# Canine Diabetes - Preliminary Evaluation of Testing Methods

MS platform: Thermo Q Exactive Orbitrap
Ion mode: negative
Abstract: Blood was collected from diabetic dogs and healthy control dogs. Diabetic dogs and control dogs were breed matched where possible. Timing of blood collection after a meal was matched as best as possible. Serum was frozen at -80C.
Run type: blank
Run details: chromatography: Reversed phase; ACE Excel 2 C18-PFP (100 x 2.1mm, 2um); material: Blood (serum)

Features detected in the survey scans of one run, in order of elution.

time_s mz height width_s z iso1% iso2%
1021 135.0675 2.2e5 1 - - -
1021 173.0715 2.1e5 2 - - -
1021 150.0550 1.9e5 1 - - -
1021 123.0075 1.3e5 2 - - -
1021 201.0893 5.8e4 2 - - -
1021 111.0329 5.3e4 1 - - -
1021 250.0846 4.3e4 2 - - -
1021 224.0812 4.2e4 2 - - -
1021 241.0844 3.3e4 2 - - -
1021 199.0736 2.8e5 1 - - -
1021 174.0785 2.7e5 1 - - -
1021 123.0438 2.2e5 2 - - -
1021 148.0628 2.1e5 2 - - -
1021 146.0599 1.7e5 3 - - -
1021 164.0341 1.6e5 2 - - -
1021 175.0508 1.4e5 2 - - -
1021 179.0573 1.2e5 1 - - -
1021 215.0687 1.1e5 1 - - -
1021 93.0454 1.0e5 5 - - -
1021 213.0893 9.3e4 2 - - -
1021 190.0370 7.8e4 2 - - -
1021 238.0846 7.0e4 2 - - -
1021 204.0526 6.1e4 2 - - -
1021 192.0528 5.3e4 2 - - -
1021 178.0497 3.8e4 2 - - -
1021 138.0308 3.0e5 3 - - -
1021 94.0407 2.8e5 6 - - -
1021 175.0623 2.8e5 2 - - -
1021 148.0393 2.7e5 2 - - -
1021 136.0151 2.6e5 2 - - -
1021 200.0578 2.4e5 2 - - -
1021 162.0425 2.2e5 2 - - -
1021 163.0261 2.1e5 2 - - -
1021 177.0416 1.8e5 2 - - -
1021 84.0217 1.7e5 2 - - -
1021 151.0260 1.7e5 2 - - -
1021 162.0553 1.7e5 2 - - -
1021 185.0712 1.7e5 2 - - -
1021 173.0351 1.6e5 2 - - -
1021 98.0118 1.4e5 3 - - -
1021 202.0733 1.3e5 2 - - -
1021 152.0464 1.2e5 3 - - -
1021 213.0532 1.2e5 2 - - -
1021 81.0453 1.2e5 1 - - -
1021 210.0661 1.2e5 2 - - -
1021 225.0894 1.1e5 2 - - -
1021 187.0738 1.1e5 2 - - -
1021 198.0667 1.0e5 2 - - -
1021 201.0531 9.2e4 2 - - -
1021 224.0691 8.9e4 2 - - -
1021 199.0376 7.1e4 2 - - -
1021 227.0686 6.9e4 2 - - -
1021 236.0690 6.9e4 2 - - -
1021 226.0845 6.4e4 2 - - -
1021 151.0388 6.0e4 2 - - -
1021 137.0230 5.8e4 2 - - -
1021 216.0527 5.5e4 2 - - -
1021 201.0656 5.4e4 2 - - -
1021 112.0277 5.0e4 1 - - -
1021 239.0687 4.7e4 1 - - -
1021 175.0381 4.6e4 2 - - -
1021 187.0261 4.1e4 2 - - -
1022 160.0519 3.1e5 3 - - -
1022 171.0435 3.0e5 3 - - -
1022 209.0581 2.9e5 2 - - -
1022 88.0062 2.8e5 1 - - -
1022 195.0424 2.4e5 2 - - -
1022 198.0784 2.3e5 3 1 10 23
1022 164.0465 2.3e5 3 - - -
1022 160.0268 2.2e5 2 - - -
1022 208.0629 2.2e5 3 - - -
1022 183.0312 2.1e5 3 - - -
1022 198.0422 2.1e5 2 - - -
1022 167.0244 2.1e5 2 - - -
1022 184.0265 2.0e5 1 - - -
1022 159.0432 2.0e5 3 - - -
1022 184.0512 1.9e5 3 - - -
1022 207.0425 1.9e5 2 - - -
1022 169.0280 1.9e5 3 - - -
1022 192.0315 1.8e5 3 - - -
1022 148.0152 1.8e5 2 - - -
1022 187.0625 1.8e5 2 - - -
1022 173.0586 1.7e5 2 - - -
1022 169.0157 1.7e5 1 - - -
1022 223.0739 1.6e5 2 - - -
1022 221.0581 1.6e5 2 - - -
1022 181.0401 1.6e5 3 - - -
1022 187.0501 1.5e5 2 - - -
1022 162.0310 1.5e5 3 - - -
1022 181.0273 1.5e5 3 - - -
1022 175.0261 1.4e5 2 - - -
1022 174.0308 1.4e5 3 - - -
1022 174.0546 1.4e5 2 - - -
1022 197.0470 1.4e5 3 - - -
1022 148.0277 1.3e5 4 - - -
1022 212.0578 1.3e5 2 - - -
1022 179.0241 1.2e5 2 - - -
1022 210.0536 1.2e5 2 - - -
1022 193.0269 1.2e5 2 - - -
1022 189.0418 1.1e5 3 - - -
1022 185.0345 1.1e5 2 - - -
1022 196.0505 1.1e5 3 - - -
1022 186.0548 1.1e5 3 - - -
1022 194.0349 1.1e5 2 - - -
1022 208.0502 1.1e5 2 - - -
1022 176.0465 1.0e5 3 - - -
1022 171.0192 1.0e5 1 - - -
1022 210.0422 9.6e4 2 - - -
1022 160.0153 9.5e4 3 - - -
1022 199.0629 9.3e4 1 - - -
1022 201.0420 9.1e4 1 - - -
1022 94.0124 8.8e4 5 - - -
1022 197.0711 8.5e4 3 - - -
1022 222.0535 8.0e4 2 - - -
1022 209.0467 7.7e4 2 - - -
1022 162.0672 7.5e4 2 - - -
1022 214.0735 7.5e4 2 - - -
1022 188.0339 7.2e4 2 - - -
1022 186.0665 6.5e4 3 - - -
1022 225.0531 6.3e4 2 - - -
1022 226.0738 6.0e4 1 - - -
1022 203.0577 5.9e4 2 - - -
1022 189.0532 5.7e4 2 - - -
1022 190.0158 5.6e4 3 - - -
1022 224.0579 5.6e4 3 - - -
1022 208.0378 5.5e4 1 - - -
1022 212.0691 5.4e4 2 - - -
1022 213.0425 5.2e4 2 - - -
1022 211.0625 5.2e4 2 - - -
1022 202.0371 5.2e4 2 - - -
1022 199.0498 4.9e4 2 - - -
1022 221.0463 4.2e4 1 - - -
1022 229.0844 3.8e4 1 - - -
1022 200.0458 3.8e4 1 - - -
1022 223.0624 3.7e4 2 - - -
1022 201.0784 3.7e4 2 - - -
1022 234.0654 3.5e4 2 - - -
1022 221.0695 3.5e4 3 - - -
1022 183.0673 2.6e5 3 - - -
1022 168.0208 1.4e5 3 - - -
1022 163.0388 9.0e4 3 - - -
1022 219.0425 6.3e4 2 - - -
1022 222.0786 5.1e4 3 - - -
1022 178.0622 4.4e4 3 - - -
1022 211.0376 4.1e4 1 - - -
1022 237.0895 4.1e4 1 - - -
1022 195.0674 1.2e5 4 - - -
1022 209.0698 7.2e4 1 - - -
1022 185.0833 5.9e4 3 - - -
1022 211.0500 4.9e4 3 - - -
1022 126.0099 2.3e5 4 - - -
1022 137.0356 2.0e5 4 - - -
1022 206.0471 1.7e5 3 - - -
1022 210.0780 1.1e5 3 - - -
1022 235.0738 8.3e4 2 - - -
1022 196.0386 8.0e4 2 - - -
1022 198.0535 7.7e4 2 - - -
1022 187.0379 5.7e4 3 - - -
1022 185.0658 4.5e4 1 - - -
1022 248.0688 4.5e4 2 - - -
1022 234.0534 4.3e4 2 - - -
1022 222.0657 4.0e4 2 - - -
1022 222.0422 3.7e4 3 - - -
1023 119.0445 3.1e5 4 - - -
1023 179.0362 2.9e5 3 - - -
1023 152.9392 2.5e5 4 - - -
1023 140.0132 2.4e5 4 - - -
1023 153.0333 2.4e5 4 - - -
1023 153.0206 2.2e5 3 - - -
1023 166.0407 2.2e5 4 - - -
1023 96.0087 2.0e5 4 - - -
1023 171.9337 2.0e5 4 - - -
1023 168.0558 1.6e5 3 - - -
1023 193.0518 1.6e5 3 - - -
1023 193.0395 1.6e5 3 - - -
1023 195.0554 1.5e5 3 - - -
1023 180.0443 1.2e5 4 - - -
1023 191.0363 1.2e5 3 - - -
1023 152.0128 1.1e5 4 - - -
1023 94.0294 9.5e4 4 - - -
1023 166.0284 9.4e4 4 - - -
1023 207.0549 8.8e4 3 - - -
1023 220.0628 8.5e4 3 - - -
1023 190.9283 8.1e4 3 - - -
1023 205.0518 6.8e4 3 - - -
1023 233.0580 6.6e4 3 - - -
1023 125.0312 6.3e4 4 - - -
1023 218.0472 5.8e4 2 - - -
1023 178.0410 4.7e4 2 - - -
1023 207.0674 4.6e4 2 - - -
1023 100.0063 4.6e4 1 - - -
1023 78.0092 3.9e4 2 - - -
1023 108.9493 1.7e5 4 - - -
1023 77.0139 1.3e5 5 - - -
1023 164.0255 1.2e5 3 - - -
1023 101.0143 1.1e5 4 - - -
1023 178.0285 9.5e4 3 - - -
1023 76.0061 8.1e4 4 - - -
1023 180.0567 6.8e4 2 - - -
1023 151.0176 6.6e4 4 - - -
1023 194.0596 6.4e4 1 - - -
1023 192.0442 6.2e4 3 - - -
1023 220.0507 4.8e4 1 - - -
1023 186.0307 4.1e4 3 - - -
1023 232.0626 3.6e4 2 - - -
1023 177.0206 3.5e4 1 - - -
1023 188.9366 3.4e4 1 - - -
1023 139.0302 1.4e5 3 - - -
1023 131.0490 1.3e5 2 - - -
1023 147.0074 3.2e4 3 - - -
1024 141.0329 2.0e5 4 - - -
1024 126.0225 2.0e5 3 - - -
1024 138.0098 1.9e5 4 - - -
1024 152.0254 1.6e5 3 - - -
1024 110.0121 7.6e4 7 - - -
1024 137.0145 7.0e4 3 - - -
1024 124.9444 6.6e4 6 - - -
1024 133.9996 5.4e4 5 - - -
1024 111.9374 4.5e4 3 - - -
1024 212.9372 4.4e4 1 - - -
1024 149.9396 4.2e4 4 - - -
1024 185.9366 4.0e4 1 - - -
1024 209.0703 3.6e4 2 - - -
1024 112.0068 1.3e5 3 - - -
1024 83.0455 3.6e4 2 - - -
1024 139.0177 3.4e4 1 - - -
1024 80.9743 2.7e5 10 - - -
1024 80.9163 6.3e4 9 - - -
1024 133.9448 9.5e4 6 - - -
1024 83.0008 7.0e4 8 - - -
1024 112.0192 4.9e4 2 - - -
1025 134.0471 6.5e4 4 - - -
1025 162.9824 3.7e4 10 - - -
1026 112.0152 7.9e4 6 - - -
1026 82.9714 1.0e5 10 - - -
1026 87.0195 1.6e5 5 - - -
1027 91.0063 3.4e4 2 - - -
1027 112.0068 7.0e4 2 - - -
1027 74.0030 5.8e4 2 - - -
1028 88.0188 5.0e4 5 - - -
1030 94.0043 8.7e4 1 - - -
1030 93.0283 5.6e4 2 - - -
1030 83.9960 7.4e4 3 - - -
1030 115.0513 4.7e4 10 - - -
1031 94.0043 3.3e4 5 - - -
1031 102.0221 3.3e4 2 - - -
1032 83.9960 6.1e4 2 - - -
1034 83.9960 8.9e4 2 - - -
1034 97.0041 3.8e4 5 - - -
1035 103.0174 1.1e5 2 1 5 -
1035 79.0171 6.3e4 5 - - -
1036 83.9960 7.0e4 2 - - -
1037 91.0298 3.9e4 1 - - -
1039 83.9960 7.5e4 7 - - -
1043 90.0094 1.8e5 2 1 4 -
1043 89.0141 1.7e5 1 1 5 5
1043 103.0174 1.0e5 2 1 5 -
1043 88.0063 4.3e4 1 - - -
1043 91.0298 4.0e4 6 - - -
1045 89.0141 1.0e5 2 1 7 -
1047 90.0094 1.1e5 2 1 5 -
1047 89.0141 1.1e5 1 1 6 6
